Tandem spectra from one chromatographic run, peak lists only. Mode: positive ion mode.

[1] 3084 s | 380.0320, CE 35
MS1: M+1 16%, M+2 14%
Ion m/z | 311.9302
Rel. Int. | 1000

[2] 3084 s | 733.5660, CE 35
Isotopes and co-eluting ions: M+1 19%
Ion m/z | 453.2454 | 473.3115 | 553.3044 | 570.2410 | 571.4103 | 576.4119 | 592.5606 | 599.4677 | 621.4217 | 622.1434 | 671.7399 | 715.1290
Rel. Int. | 23 | 24 | 44 | 121 | 419 | 26 | 20 | 54 | 1000 | 42 | 20 | 47

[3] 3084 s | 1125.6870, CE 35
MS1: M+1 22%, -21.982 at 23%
Ion m/z | 864.5637 | 995.6777 | 996.6058 | 1038.6279 | 1039.6654 | 1066.6045 | 1067.6387 | 1096.6467 | 1097.6694 | 1106.6515 | 1107.6674
Rel. Int. | 22 | 68 | 51 | 30 | 29 | 1000 | 750 | 30 | 29 | 218 | 197

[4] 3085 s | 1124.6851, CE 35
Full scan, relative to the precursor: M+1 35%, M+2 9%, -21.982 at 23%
Ion m/z | 863.4521 | 994.6807 | 995.6489 | 1037.6722 | 1038.6730 | 1065.6287 | 1066.6230 | 1095.6113 | 1096.6194 | 1105.6769 | 1106.6584
Rel. Int. | 23 | 58 | 69 | 29 | 33 | 826 | 1000 | 27 | 38 | 190 | 251

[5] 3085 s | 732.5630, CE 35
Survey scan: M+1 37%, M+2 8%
Ion m/z | 534.5318 | 552.4302 | 569.7570 | 570.3597 | 574.8431 | 575.4918 | 619.8887 | 620.5626 | 714.6004
Rel. Int. | 30 | 126 | 46 | 1000 | 24 | 22 | 30 | 114 | 24

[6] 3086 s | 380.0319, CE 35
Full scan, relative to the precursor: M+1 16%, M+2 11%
Ion m/z | 311.9375
Rel. Int. | 1000

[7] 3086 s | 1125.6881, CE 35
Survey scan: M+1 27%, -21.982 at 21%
Ion m/z | 864.4891 | 995.5928 | 996.6815 | 1038.6622 | 1039.7006 | 1066.5371 | 1067.5973 | 1096.7292 | 1097.7363 | 1106.6615 | 1107.6908
Rel. Int. | 24 | 48 | 73 | 32 | 44 | 814 | 1000 | 25 | 44 | 176 | 274

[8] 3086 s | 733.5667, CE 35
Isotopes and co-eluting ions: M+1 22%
Ion m/z | 296.1223 | 453.1505 | 455.3274 | 553.3163 | 570.5063 | 571.3408 | 576.6703 | 577.5151 | 599.4326 | 612.2448 | 621.3855 | 622.3989 | 634.7319 | 657.0055 | 697.3550 | 715.5106
Rel. Int. | 36 | 84 | 29 | 81 | 33 | 475 | 55 | 21 | 77 | 41 | 1000 | 43 | 33 | 21 | 47 | 35

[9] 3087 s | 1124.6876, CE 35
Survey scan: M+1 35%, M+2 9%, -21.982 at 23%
Ion m/z | 899.5602 | 994.5686 | 995.5688 | 1037.6680 | 1038.6536 | 1065.6379 | 1066.6399 | 1096.6294 | 1105.6699 | 1106.6322
Rel. Int. | 22 | 44 | 57 | 24 | 41 | 568 | 1000 | 43 | 128 | 256

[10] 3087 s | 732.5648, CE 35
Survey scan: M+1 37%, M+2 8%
Ion m/z | 552.4291 | 570.4674 | 575.4733 | 620.4485 | 714.4080
Rel. Int. | 94 | 1000 | 70 | 127 | 38

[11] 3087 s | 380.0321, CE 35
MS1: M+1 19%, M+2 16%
Ion m/z | 311.9398
Rel. Int. | 1000

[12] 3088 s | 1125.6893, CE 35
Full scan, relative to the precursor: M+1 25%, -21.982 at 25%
Ion m/z | 864.4806 | 899.4725 | 995.0740 | 995.8066 | 996.7412 | 1038.5817 | 1039.6639 | 1065.9802 | 1066.6377 | 1067.5994 | 1096.5972 | 1097.6909 | 1106.6532 | 1107.6926
Rel. Int. | 24 | 22 | 31 | 63 | 49 | 35 | 28 | 152 | 1000 | 812 | 37 | 31 | 237 | 242

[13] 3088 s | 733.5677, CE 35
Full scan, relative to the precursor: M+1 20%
Ion m/z | 453.2290 | 551.1992 | 552.8082 | 570.3975 | 571.4062 | 576.6627 | 594.1646 | 599.5491 | 619.3698 | 621.5170 | 622.4016 | 641.0096 | 687.6888 | 715.7668
Rel. Int. | 23 | 25 | 30 | 65 | 371 | 42 | 20 | 96 | 40 | 1000 | 25 | 26 | 23 | 32

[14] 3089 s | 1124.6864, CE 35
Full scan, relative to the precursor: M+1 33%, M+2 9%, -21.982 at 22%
Ion m/z | 863.6296 | 994.5631 | 995.5632 | 1037.6553 | 1038.6536 | 1065.6541 | 1066.6494 | 1095.5853 | 1096.6986 | 1105.7085 | 1106.6235
Rel. Int. | 24 | 55 | 60 | 25 | 37 | 735 | 1000 | 20 | 36 | 160 | 249

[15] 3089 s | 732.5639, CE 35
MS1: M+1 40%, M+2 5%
Ion m/z | 552.4309 | 570.3986 | 575.4394 | 620.3693 | 713.6897 | 714.5652
Rel. Int. | 81 | 1000 | 71 | 193 | 22 | 31

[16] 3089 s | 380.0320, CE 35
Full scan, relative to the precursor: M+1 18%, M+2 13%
Ion m/z | 311.8831
Rel. Int. | 1000

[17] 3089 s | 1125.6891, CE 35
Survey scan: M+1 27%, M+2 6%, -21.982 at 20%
Ion m/z | 995.6973 | 996.6262 | 1038.7142 | 1039.7007 | 1066.5576 | 1067.6018 | 1096.6968 | 1097.6833 | 1106.6779 | 1107.7218
Rel. Int. | 61 | 57 | 27 | 47 | 861 | 1000 | 35 | 44 | 156 | 274

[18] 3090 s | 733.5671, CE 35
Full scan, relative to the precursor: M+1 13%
Ion m/z | 451.4649 | 453.4105 | 455.2786 | 507.5612 | 509.4047 | 521.4459 | 570.7442 | 571.3522 | 576.6379 | 593.4332 | 599.5317 | 621.3968 | 626.2440 | 715.2862
Rel. Int. | 45 | 25 | 32 | 21 | 26 | 35 | 72 | 261 | 31 | 34 | 83 | 1000 | 23 | 33

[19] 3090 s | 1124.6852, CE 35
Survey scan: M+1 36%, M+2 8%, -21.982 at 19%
Ion m/z | 863.4972 | 898.6285 | 994.5986 | 995.6292 | 1037.7825 | 1038.6926 | 1065.6309 | 1066.6067 | 1095.6541 | 1096.6952 | 1105.6499 | 1106.6547
Rel. Int. | 26 | 20 | 76 | 51 | 39 | 32 | 1000 | 861 | 33 | 30 | 221 | 217

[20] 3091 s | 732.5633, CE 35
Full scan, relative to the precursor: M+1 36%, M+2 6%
Ion m/z | 552.3033 | 570.3145 | 574.9385 | 575.6132 | 612.2225 | 620.4515
Rel. Int. | 69 | 1000 | 24 | 67 | 27 | 234

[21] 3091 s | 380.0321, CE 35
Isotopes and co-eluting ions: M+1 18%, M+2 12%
Ion m/z | 311.8854
Rel. Int. | 1000

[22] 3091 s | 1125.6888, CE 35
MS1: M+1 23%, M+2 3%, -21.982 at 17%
Ion m/z | 995.6144 | 996.5724 | 1038.7607 | 1039.7014 | 1066.5870 | 1067.6268 | 1096.6449 | 1097.7214 | 1106.6479 | 1107.6711
Rel. Int. | 65 | 50 | 34 | 23 | 1000 | 668 | 38 | 28 | 206 | 186

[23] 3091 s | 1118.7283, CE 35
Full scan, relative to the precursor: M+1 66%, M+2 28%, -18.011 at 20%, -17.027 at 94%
Ion m/z | 588.4746 | 607.5487 | 654.5901 | 762.5501 | 763.6683 | 778.8829 | 876.3910 | 877.5547 | 883.5995 | 892.5465 | 910.4811 | 920.6097 | 948.4932 | 963.0399 | 1007.7767 | 1008.4131 | 1012.6278 | 1075.6721 | 1088.5945 | 1089.9836 | 1091.7230 | 1102.0557
Rel. Int. | 330 | 216 | 253 | 319 | 286 | 195 | 175 | 189 | 274 | 184 | 310 | 260 | 547 | 364 | 272 | 261 | 199 | 721 | 188 | 457 | 1000 | 394

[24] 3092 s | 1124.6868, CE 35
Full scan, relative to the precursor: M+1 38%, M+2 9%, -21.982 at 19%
Ion m/z | 863.6676 | 994.5162 | 995.6096 | 1037.5940 | 1038.6201 | 1065.7017 | 1066.6382 | 1095.6050 | 1096.6499 | 1105.6287 | 1106.6243
Rel. Int. | 20 | 66 | 69 | 25 | 46 | 885 | 1000 | 34 | 38 | 196 | 270

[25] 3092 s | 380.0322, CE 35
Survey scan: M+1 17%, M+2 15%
Ion m/z | 311.8947
Rel. Int. | 1000

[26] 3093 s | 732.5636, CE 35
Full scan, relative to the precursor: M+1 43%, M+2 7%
Ion m/z | 410.7874 | 534.3965 | 552.4788 | 570.3886 | 575.6162 | 620.3953 | 623.5692 | 687.6346 | 714.8475
Rel. Int. | 46 | 22 | 145 | 1000 | 136 | 320 | 21 | 24 | 30

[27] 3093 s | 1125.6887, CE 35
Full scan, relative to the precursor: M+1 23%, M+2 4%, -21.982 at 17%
Ion m/z | 995.7656 | 996.6271 | 1038.6465 | 1039.6680 | 1066.6121 | 1067.6176 | 1096.5507 | 1097.7271 | 1106.6378 | 1107.6492
Rel. Int. | 57 | 69 | 23 | 27 | 687 | 1000 | 22 | 36 | 145 | 295

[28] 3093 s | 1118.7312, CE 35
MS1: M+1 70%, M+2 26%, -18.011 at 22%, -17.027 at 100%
Ion m/z | 446.4767 | 654.5067 | 689.7096 | 693.3773 | 763.2444 | 764.7058 | 781.3015 | 795.2542 | 799.3572 | 835.8613 | 859.2008 | 877.2917 | 910.7776 | 948.8583 | 962.4888 | 1008.6290 | 1045.7848 | 1074.3999 | 1075.5093 | 1087.8212 | 1091.7053 | 1100.7627
Rel. Int. | 70 | 49 | 68 | 98 | 107 | 117 | 88 | 58 | 52 | 75 | 90 | 60 | 49 | 174 | 123 | 189 | 56 | 83 | 81 | 68 | 1000 | 84

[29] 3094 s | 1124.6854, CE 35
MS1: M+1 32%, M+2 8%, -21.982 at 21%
Ion m/z | 863.5801 | 994.4727 | 995.5872 | 1037.6074 | 1038.6133 | 1065.7681 | 1066.6895 | 1095.6136 | 1096.6482 | 1105.6382 | 1106.6554
Rel. Int. | 23 | 61 | 79 | 23 | 41 | 818 | 1000 | 24 | 39 | 175 | 258

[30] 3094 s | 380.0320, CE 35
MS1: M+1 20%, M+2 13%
Ion m/z | 312.0126
Rel. Int. | 1000

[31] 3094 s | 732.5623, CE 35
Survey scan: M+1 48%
Ion m/z | 552.4890 | 570.3315 | 571.0195 | 575.4454 | 589.4716 | 620.3226 | 653.5547 | 714.2844
Rel. Int. | 109 | 1000 | 23 | 66 | 26 | 278 | 29 | 43

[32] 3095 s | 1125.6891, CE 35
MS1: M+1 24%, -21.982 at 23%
Ion m/z | 864.5834 | 995.6619 | 996.6082 | 1038.7427 | 1039.7208 | 1063.7665 | 1065.9111 | 1066.8004 | 1067.6664 | 1096.7271 | 1097.7593 | 1106.6631 | 1107.6587
Rel. Int. | 22 | 48 | 79 | 24 | 44 | 21 | 119 | 954 | 1000 | 39 | 37 | 200 | 297

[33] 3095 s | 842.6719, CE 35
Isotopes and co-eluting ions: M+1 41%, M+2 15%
Ion m/z | 529.5424 | 599.5161 | 662.5294 | 680.3885 | 752.6805 | 801.5766 | 823.8649 | 824.6556
Rel. Int. | 31 | 39 | 115 | 1000 | 33 | 31 | 45 | 97

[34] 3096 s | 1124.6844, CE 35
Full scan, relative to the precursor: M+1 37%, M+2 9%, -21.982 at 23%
Ion m/z | 863.6241 | 994.5393 | 995.5953 | 1037.6731 | 1038.6306 | 1065.6489 | 1066.6289 | 1095.6250 | 1096.6414 | 1105.6654 | 1106.6639
Rel. Int. | 25 | 68 | 68 | 24 | 41 | 941 | 1000 | 35 | 38 | 196 | 252

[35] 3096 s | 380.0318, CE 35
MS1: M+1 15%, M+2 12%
Ion m/z | 311.9292
Rel. Int. | 1000

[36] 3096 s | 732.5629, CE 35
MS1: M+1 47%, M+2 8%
Ion m/z | 452.6962 | 503.2996 | 552.4162 | 570.3643 | 571.1893 | 575.4079 | 594.8618 | 612.4197 | 620.4186 | 622.4188 | 714.6529
Rel. Int. | 38 | 23 | 125 | 1000 | 26 | 116 | 26 | 29 | 320 | 25 | 44

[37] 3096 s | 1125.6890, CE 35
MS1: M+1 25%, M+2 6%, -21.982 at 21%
Ion m/z | 995.6747 | 996.6285 | 1038.7290 | 1039.6487 | 1066.5647 | 1067.6344 | 1096.6353 | 1097.6603 | 1106.6523 | 1107.7219
Rel. Int. | 54 | 44 | 37 | 30 | 1000 | 688 | 36 | 26 | 224 | 166

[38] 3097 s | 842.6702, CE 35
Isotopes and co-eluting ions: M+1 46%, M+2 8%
Ion m/z | 335.1805 | 599.5192 | 662.4120 | 680.4021 | 696.0328 | 824.6787
Rel. Int. | 21 | 31 | 108 | 1000 | 20 | 100

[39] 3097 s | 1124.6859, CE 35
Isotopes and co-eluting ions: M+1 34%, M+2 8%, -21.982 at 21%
Ion m/z | 864.4653 | 994.6965 | 995.7006 | 1037.5720 | 1038.7202 | 1065.6531 | 1066.6240 | 1067.6217 | 1095.6394 | 1096.7667 | 1105.5969 | 1106.7192
Rel. Int. | 23 | 51 | 64 | 25 | 41 | 559 | 1000 | 23 | 21 | 40 | 127 | 235

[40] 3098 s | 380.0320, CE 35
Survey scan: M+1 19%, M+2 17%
Ion m/z | 311.9576
Rel. Int. | 1000

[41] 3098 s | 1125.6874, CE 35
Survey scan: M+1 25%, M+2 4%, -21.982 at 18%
Ion m/z | 864.4814 | 995.6143 | 996.6879 | 1038.6449 | 1039.6382 | 1066.6047 | 1067.6372 | 1096.6506 | 1097.7632 | 1106.6034 | 1107.6986
Rel. Int. | 22 | 68 | 50 | 40 | 32 | 1000 | 839 | 34 | 31 | 228 | 224

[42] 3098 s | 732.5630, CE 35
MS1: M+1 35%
Ion m/z | 380.9184 | 451.5260 | 547.1897 | 552.4182 | 569.8615 | 570.5208 | 575.4695 | 597.6380 | 611.0876 | 620.3425 | 658.7698 | 701.5423 | 714.5496 | 715.2369
Rel. Int. | 22 | 32 | 32 | 76 | 110 | 1000 | 107 | 23 | 57 | 363 | 29 | 29 | 72 | 40

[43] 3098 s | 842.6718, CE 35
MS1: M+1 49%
Ion m/z | 541.4529 | 599.5369 | 607.2188 | 609.4067 | 662.0375 | 662.6717 | 680.4822 | 711.2324 | 746.0634 | 755.3845 | 810.3740 | 824.3417
Rel. Int. | 26 | 40 | 24 | 21 | 58 | 144 | 1000 | 46 | 27 | 52 | 45 | 43

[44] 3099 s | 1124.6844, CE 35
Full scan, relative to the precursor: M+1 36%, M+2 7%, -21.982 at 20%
Ion m/z | 863.4152 | 898.6364 | 994.5518 | 995.5605 | 1037.6833 | 1038.6680 | 1065.6833 | 1066.6300 | 1095.5669 | 1096.6345 | 1105.6754 | 1106.6647
Rel. Int. | 24 | 23 | 73 | 60 | 35 | 27 | 1000 | 882 | 35 | 38 | 244 | 221

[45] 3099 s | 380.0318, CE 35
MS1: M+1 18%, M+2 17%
Ion m/z | 311.9591
Rel. Int. | 1000

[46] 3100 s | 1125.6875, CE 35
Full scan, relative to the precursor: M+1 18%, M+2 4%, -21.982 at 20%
Ion m/z | 995.6813 | 996.6866 | 1038.7664 | 1039.6958 | 1066.5858 | 1067.6052 | 1096.6600 | 1097.6582 | 1106.6630 | 1107.7065
Rel. Int. | 40 | 67 | 24 | 40 | 685 | 1000 | 21 | 44 | 136 | 256

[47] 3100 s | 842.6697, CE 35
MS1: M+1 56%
Ion m/z | 662.4146 | 680.4404 | 824.5521
Rel. Int. | 93 | 1000 | 47

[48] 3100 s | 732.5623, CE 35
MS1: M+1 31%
Ion m/z | 387.4669 | 475.4709 | 507.2252 | 521.1960 | 535.4318 | 547.0505 | 552.2721 | 570.3373 | 571.0264 | 574.7874 | 575.4400 | 576.7889 | 589.4543 | 597.6179 | 611.0582 | 620.4001 | 621.2602 | 658.4408 | 714.6699
Rel. Int. | 21 | 27 | 41 | 22 | 25 | 22 | 79 | 1000 | 20 | 43 | 73 | 25 | 77 | 33 | 37 | 581 | 23 | 41 | 46

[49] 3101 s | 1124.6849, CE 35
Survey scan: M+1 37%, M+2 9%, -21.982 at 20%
Ion m/z | 899.4976 | 994.5430 | 995.5696 | 1038.6904 | 1065.8270 | 1066.6675 | 1067.6646 | 1096.6359 | 1105.6689 | 1106.6223
Rel. Int. | 22 | 50 | 72 | 40 | 648 | 1000 | 23 | 43 | 123 | 274

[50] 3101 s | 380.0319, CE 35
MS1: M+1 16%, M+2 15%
Ion m/z | 311.9546
Rel. Int. | 1000

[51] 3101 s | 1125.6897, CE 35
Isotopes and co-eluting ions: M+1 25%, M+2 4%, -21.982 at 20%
Ion m/z | 864.6112 | 995.0477 | 995.7501 | 996.7247 | 1038.6697 | 1039.6880 | 1066.6180 | 1067.6064 | 1096.6034 | 1097.6984 | 1106.6233 | 1107.6705
Rel. Int. | 24 | 23 | 51 | 41 | 32 | 26 | 1000 | 668 | 36 | 30 | 209 | 181

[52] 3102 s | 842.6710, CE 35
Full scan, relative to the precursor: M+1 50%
Ion m/z | 662.5162 | 680.4496 | 824.6476
Rel. Int. | 62 | 1000 | 34

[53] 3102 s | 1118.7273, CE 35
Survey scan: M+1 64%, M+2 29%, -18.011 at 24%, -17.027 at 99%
Ion m/z | 505.5697 | 713.1769 | 722.9045 | 782.4409 | 814.7024 | 828.6615 | 849.7146 | 877.2175 | 954.4215 | 962.6804 | 1001.0421 | 1006.7849 | 1008.5649 | 1009.1738 | 1047.5984 | 1064.0601 | 1072.9155 | 1075.9019 | 1089.6228 | 1091.5951 | 1101.6953 | 1103.8330
Rel. Int. | 48 | 51 | 48 | 102 | 132 | 58 | 234 | 121 | 64 | 110 | 80 | 61 | 290 | 92 | 84 | 65 | 198 | 253 | 258 | 1000 | 119 | 47

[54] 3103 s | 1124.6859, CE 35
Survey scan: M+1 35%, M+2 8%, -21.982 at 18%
Ion m/z | 863.5822 | 994.5623 | 995.6832 | 1037.7510 | 1038.7887 | 1065.7592 | 1066.6809 | 1067.6245 | 1095.5239 | 1096.7330 | 1105.6243 | 1106.6431
Rel. Int. | 22 | 71 | 71 | 44 | 37 | 1000 | 906 | 22 | 30 | 41 | 194 | 254

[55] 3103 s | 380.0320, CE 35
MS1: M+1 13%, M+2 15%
Ion m/z | 311.9551
Rel. Int. | 1000

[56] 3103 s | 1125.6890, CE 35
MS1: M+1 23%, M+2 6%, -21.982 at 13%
Ion m/z | 864.4200 | 995.0291 | 995.6453 | 996.6693 | 1038.5167 | 1039.6313 | 1066.5922 | 1067.6296 | 1096.6193 | 1106.6143 | 1107.6602
Rel. Int. | 23 | 24 | 46 | 39 | 35 | 26 | 1000 | 600 | 40 | 238 | 152

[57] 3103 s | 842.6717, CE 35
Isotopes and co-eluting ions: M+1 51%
Ion m/z | 599.4201 | 644.5295 | 662.4470 | 680.4255 | 824.4572
Rel. Int. | 41 | 21 | 79 | 1000 | 34

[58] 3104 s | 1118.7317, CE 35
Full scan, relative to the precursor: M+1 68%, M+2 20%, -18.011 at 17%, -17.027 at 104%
Ion m/z | 494.4006 | 618.5077 | 621.2789 | 793.0201 | 877.3850 | 898.6844 | 916.4891 | 918.9287 | 961.7159 | 962.5863 | 980.1691 | 990.4915 | 1006.8396 | 1008.7095 | 1036.0164 | 1060.8828 | 1062.8876 | 1072.2007 | 1074.9045 | 1075.8510 | 1089.0503 | 1091.6174
Rel. Int. | 195 | 165 | 204 | 161 | 248 | 156 | 125 | 185 | 276 | 328 | 212 | 118 | 167 | 289 | 243 | 191 | 131 | 180 | 146 | 203 | 127 | 1000

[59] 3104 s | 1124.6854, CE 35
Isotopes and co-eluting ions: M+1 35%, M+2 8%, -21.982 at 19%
Ion m/z | 863.5626 | 994.6178 | 995.6906 | 1037.6886 | 1038.6689 | 1065.7184 | 1066.6266 | 1095.5851 | 1096.6779 | 1105.6416 | 1106.6024
Rel. Int. | 26 | 79 | 65 | 31 | 41 | 1000 | 960 | 32 | 44 | 233 | 231

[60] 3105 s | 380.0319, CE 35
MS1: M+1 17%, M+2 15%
Ion m/z | 311.9301
Rel. Int. | 1000

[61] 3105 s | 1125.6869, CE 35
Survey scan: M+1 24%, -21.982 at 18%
Ion m/z | 864.5472 | 995.6483 | 996.5704 | 1038.6577 | 1039.6208 | 1066.6509 | 1067.6312 | 1096.6729 | 1097.6609 | 1106.6091 | 1107.6276
Rel. Int. | 27 | 62 | 71 | 32 | 39 | 900 | 1000 | 36 | 43 | 187 | 263

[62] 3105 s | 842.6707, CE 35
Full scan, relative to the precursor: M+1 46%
Ion m/z | 599.1042 | 662.5486 | 680.5002 | 702.2538 | 824.3859
Rel. Int. | 31 | 103 | 1000 | 23 | 29

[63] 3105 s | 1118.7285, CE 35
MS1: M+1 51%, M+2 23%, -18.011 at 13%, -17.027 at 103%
Ion m/z | 588.3220 | 634.9238 | 652.3171 | 666.5088 | 671.4677 | 672.3751 | 722.6750 | 737.6740 | 754.8253 | 779.7646 | 781.6469 | 828.3962 | 909.4043 | 912.3158 | 916.9064 | 985.5692 | 1006.5287 | 1008.6262 | 1075.6553 | 1089.8301 | 1090.6947 | 1091.5281
Rel. Int. | 159 | 165 | 171 | 147 | 227 | 156 | 167 | 154 | 349 | 243 | 156 | 171 | 135 | 138 | 688 | 149 | 271 | 354 | 188 | 441 | 167 | 1000

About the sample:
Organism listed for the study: Brassica oleracea var. capitata
MS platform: LTQ-FT (Thermo Fisher Scientific)
Run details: organism: Brassica oleracea var. capitata; tissue: leaf; cultivar: Hatukoi
Study: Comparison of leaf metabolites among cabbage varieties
